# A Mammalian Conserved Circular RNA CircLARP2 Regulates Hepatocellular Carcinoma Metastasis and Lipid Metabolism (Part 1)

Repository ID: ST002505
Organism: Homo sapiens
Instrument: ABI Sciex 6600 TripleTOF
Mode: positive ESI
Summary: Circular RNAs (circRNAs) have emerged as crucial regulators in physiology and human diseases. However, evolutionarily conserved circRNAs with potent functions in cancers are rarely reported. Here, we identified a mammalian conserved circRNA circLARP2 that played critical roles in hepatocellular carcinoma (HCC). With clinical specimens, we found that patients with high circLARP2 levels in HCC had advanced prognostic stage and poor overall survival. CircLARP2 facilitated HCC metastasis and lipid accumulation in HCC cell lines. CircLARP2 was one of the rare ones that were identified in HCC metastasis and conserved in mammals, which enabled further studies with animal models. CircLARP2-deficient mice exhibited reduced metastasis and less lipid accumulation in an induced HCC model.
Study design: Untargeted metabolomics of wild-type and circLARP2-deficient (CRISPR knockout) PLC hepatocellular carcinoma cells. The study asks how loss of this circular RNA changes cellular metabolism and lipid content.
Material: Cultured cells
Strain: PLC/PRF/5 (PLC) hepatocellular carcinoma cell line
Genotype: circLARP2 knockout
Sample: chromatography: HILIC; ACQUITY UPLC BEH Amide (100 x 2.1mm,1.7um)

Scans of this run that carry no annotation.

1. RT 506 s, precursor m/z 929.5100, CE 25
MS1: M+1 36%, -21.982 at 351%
• 268.9787 3
• 286.9896 100
• 305.0004 5
• 463.2184 2
• 485.2039 3
• 647.2499 2
• 652.5396 3
• 929.5106 77

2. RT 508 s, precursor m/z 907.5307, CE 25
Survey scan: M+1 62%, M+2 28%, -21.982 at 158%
• 86.0967 3
• 95.0858 2
• 184.0729 52
• 185.0765 5
• 265.0082 3
• 283.0181 100
• 286.9892 2
• 339.2885 6
• 601.5189 3
• 602.5209 16
• 625.5181 9
• 647.4994 30
• 665.5095 2
• 907.5248 26

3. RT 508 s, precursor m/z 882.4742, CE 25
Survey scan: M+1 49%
• 86.0968 13
• 146.9815 14
• 184.0729 100
• 283.0188 8
• 476.3134 13
• 547.4724 8
• 560.2646 8
• 569.4528 16
• 631.4688 9
• 693.4453 12
• 752.5192 19
• 755.4597 7
• 768.4836 15
• 814.4918 41

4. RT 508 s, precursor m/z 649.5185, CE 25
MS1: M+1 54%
• 79.0545 2
• 81.0703 3
• 91.0545 2
• 93.0702 3
• 95.0858 3
• 131.0854 2
• 184.0728 100
• 185.0764 2
• 222.0883 9
• 282.1093 2
• 354.1302 3
• 550.3488 5
• 649.5175 12

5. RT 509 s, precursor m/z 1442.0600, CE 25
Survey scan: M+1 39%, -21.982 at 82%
• 86.0968 41
• 146.9814 46
• 528.4739 80
• 529.4772 57
• 569.4524 35
• 570.4560 26
• 652.4662 100
• 653.4697 80
• 693.4448 27
• 694.4481 23
• 711.5396 100
• 712.5427 96
• 752.5183 62
• 753.5215 63

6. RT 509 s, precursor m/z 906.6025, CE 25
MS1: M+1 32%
• 86.0967 5
• 184.0728 100
• 283.0181 3
• 286.9894 5
• 601.5175 25

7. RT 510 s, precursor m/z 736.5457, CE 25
• 86.0968 3
• 184.0729 100
• 551.4929 3

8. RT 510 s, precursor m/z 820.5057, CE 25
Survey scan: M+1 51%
• 86.0968 14
• 104.1073 3
• 146.9815 28
• 184.0729 100
• 185.0764 9
• 186.0775 3
• 222.0134 3
• 521.4545 3
• 538.1826 5
• 547.4721 9
• 569.4529 37
• 693.4449 29
• 752.5183 62
• 761.4496 3

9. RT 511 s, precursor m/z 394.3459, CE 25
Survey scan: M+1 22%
• 364.2568 1
• 394.3465 100

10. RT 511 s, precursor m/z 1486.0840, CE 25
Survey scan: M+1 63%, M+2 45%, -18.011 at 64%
• 86.0968 5
• 184.0728 100
• 198.0885 2
• 652.4671 2
• 711.5388 2
• 730.5366 12
• 756.5522 13
• 1486.0804 4

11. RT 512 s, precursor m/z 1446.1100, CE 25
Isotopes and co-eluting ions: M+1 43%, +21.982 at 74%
• 86.0968 4
• 184.0729 100
• 185.0764 7
• 689.5568 3
• 690.5617 2
• 756.5524 5
• 757.5559 5
• 1446.1001 3

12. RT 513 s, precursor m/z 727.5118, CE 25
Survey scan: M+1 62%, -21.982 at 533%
• 86.0968 33
• 104.1069 3
• 146.9814 35
• 162.9553 56
• 184.0729 56
• 362.1542 2
• 522.4588 12
• 543.4345 6
• 544.4422 48
• 667.4293 2
• 668.4383 100
• 727.5095 62

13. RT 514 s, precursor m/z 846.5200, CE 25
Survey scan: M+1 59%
• 86.0968 26
• 146.9814 44
• 162.9553 7
• 184.0729 64
• 222.0132 5
• 264.2675 9
• 265.2714 9
• 340.9478 4
• 573.4884 17
• 595.4683 67
• 719.4601 52
• 778.5345 100
• 787.4673 7
• 846.5157 7

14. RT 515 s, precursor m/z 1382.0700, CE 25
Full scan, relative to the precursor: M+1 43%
• 86.0967 3
• 184.0728 100
• 185.0764 8
• 689.5583 3
• 690.5613 3
• 692.5203 5
• 693.5237 5
• 1382.0760 3

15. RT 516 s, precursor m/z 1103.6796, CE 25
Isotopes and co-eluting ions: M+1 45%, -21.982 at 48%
• 146.9820 1
• 184.0725 1
• 900.5999 6
• 1103.6782 100

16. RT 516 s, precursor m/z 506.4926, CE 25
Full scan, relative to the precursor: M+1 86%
• 91.0545 3
• 104.1071 2
• 184.0726 3
• 238.2524 10
• 250.2523 100
• 252.2684 4
• 256.2621 2
• 264.2679 13
• 268.2628 16
• 280.2632 3
• 488.4812 12
• 506.4926 19

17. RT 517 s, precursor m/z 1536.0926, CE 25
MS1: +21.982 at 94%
• 86.0968 5
• 184.0728 100
• 198.0885 2
• 756.5521 10
• 780.5516 10
• 1536.0984 3

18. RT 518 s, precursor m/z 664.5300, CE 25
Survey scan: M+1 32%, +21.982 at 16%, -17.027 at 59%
• 86.0968 3
• 184.0729 100
• 496.2686 3
• 552.3309 2
• 664.5290 11

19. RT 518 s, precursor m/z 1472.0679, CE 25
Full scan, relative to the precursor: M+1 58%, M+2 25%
• 86.0968 5
• 184.0728 100
• 198.0884 2
• 692.5209 10
• 780.5513 11
• 1472.0656 3

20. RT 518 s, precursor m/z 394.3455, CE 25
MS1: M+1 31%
• 130.1588 1
• 394.3457 100

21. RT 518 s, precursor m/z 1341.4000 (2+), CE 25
• 183.1488 56
• 211.1437 84
• 310.2118 100
• 315.1807 45
• 373.2801 54
• 381.2486 58
• 438.2691 42
• 537.3365 71
• 559.3589 56
• 636.4053 44
• 650.4221 55
• 763.5059 61
• 862.5733 46
• 933.6123 50

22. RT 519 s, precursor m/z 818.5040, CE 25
• 86.0968 4
• 184.0729 100
• 759.4348 2

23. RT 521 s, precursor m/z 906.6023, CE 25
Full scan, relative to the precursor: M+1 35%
• 81.0703 4
• 95.0859 5
• 97.1015 2
• 109.1014 3
• 123.1170 2
• 184.0730 17
• 283.0182 5
• 286.9896 28
• 287.9936 5
• 339.2887 18
• 601.5178 100

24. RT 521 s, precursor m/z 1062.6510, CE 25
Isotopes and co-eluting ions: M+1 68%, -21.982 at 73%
• 900.5997 10
• 1062.6517 100

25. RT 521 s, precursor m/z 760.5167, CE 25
• 81.0703 3
• 86.0968 4
• 95.0857 4
• 120.9660 8
• 164.0079 16
• 184.0728 100
• 185.0765 8
• 186.0774 8
• 311.2571 4
• 575.5021 56
• 597.4871 4
• 619.4680 32
• 701.4523 3
• 717.4455 9

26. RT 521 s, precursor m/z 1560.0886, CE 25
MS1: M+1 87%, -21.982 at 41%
• 86.0968 10
• 146.9814 9
• 184.0729 100
• 198.0886 4
• 595.4689 3
• 596.4720 3
• 619.4690 4
• 620.4714 3
• 752.5190 3
• 778.5347 3
• 779.5374 3
• 780.5513 20
• 803.5388 3
• 1560.0835 4

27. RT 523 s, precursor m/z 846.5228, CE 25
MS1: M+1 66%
• 86.0968 38
• 146.9815 44
• 162.9555 26
• 184.0729 62
• 264.2678 10
• 283.0179 22
• 320.0659 11
• 516.2852 8
• 573.4864 16
• 595.4686 72
• 719.4606 49
• 778.5339 100
• 787.4537 28
• 846.5129 25

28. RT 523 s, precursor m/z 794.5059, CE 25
• 86.0968 7
• 162.9553 9
• 184.0728 100
• 224.1041 5
• 238.0835 3
• 313.2727 3
• 339.2886 3
• 609.5224 3
• 735.4340 9
• 794.5037 7

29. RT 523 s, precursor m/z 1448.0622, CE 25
• 86.0968 4
• 184.0728 100
• 718.5367 10
• 730.5366 10
• 1448.0659 4

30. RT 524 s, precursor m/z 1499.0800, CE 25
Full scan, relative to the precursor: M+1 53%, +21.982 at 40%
• 86.0968 6
• 146.9815 3
• 184.0728 100
• 185.0764 6
• 198.0885 3
• 718.5370 5
• 719.5466 5
• 780.5496 7
• 781.5544 6
• 1499.0848 4
